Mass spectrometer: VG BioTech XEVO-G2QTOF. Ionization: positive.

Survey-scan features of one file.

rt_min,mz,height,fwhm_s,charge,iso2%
5.89,1039.420,4.9e2,2,-,-
5.89,651.190,6.8e2,3,-,-
5.89,1039.396,8.2e2,1,-,-
5.89,111.018,6.8e2,1,-,-
5.89,509.181,4.6e2,1,-,-
5.89,1218.331,3.9e2,2,-,-
5.89,1217.302,6.1e2,2,-,-
5.89,563.186,4.5e2,2,-,-
5.90,1021.388,7.3e2,2,-,-
5.90,1217.326,6.7e2,3,-,-
5.90,1022.404,4.9e2,2,-,-
5.90,1140.410,4.3e2,1,-,-
5.90,153.129,3.5e2,0,-,-
5.90,1217.353,5.3e2,1,-,-
5.90,1140.353,4.7e2,1,1,-
5.90,563.207,3.7e2,1,-,-
5.90,530.217,8.8e2,2,-,-
5.90,1218.322,5.0e2,1,-,-
5.90,509.174,4.0e2,1,1,-
5.90,1022.375,3.7e2,2,-,-
5.91,1021.420,3.5e2,1,-,-
5.91,1218.362,3.3e2,1,-,-
5.91,1120.412,3.2e2,1,-,-
5.91,513.197,4.0e2,1,-,-
5.91,563.197,4.3e2,2,1,-
5.91,591.147,3.8e2,1,-,-
5.91,747.128,5.0e2,1,-,-
5.92,1021.374,5.1e2,1,-,-
5.92,1022.398,4.2e2,1,-,-
5.92,1121.371,4.2e2,2,-,-
5.92,1040.403,3.4e2,1,-,-
5.92,169.088,5.2e2,2,-,-
5.93,1139.402,7.2e2,1,-,-
5.93,643.385,4.5e2,1,-,-
5.93,652.204,3.5e2,1,-,-
5.93,567.225,6.1e2,1,1,21
5.93,1140.360,3.8e2,1,-,-
5.93,1039.415,3.8e2,1,-,-
5.93,749.109,3.4e2,1,-,-
5.93,485.198,4.0e2,2,-,-
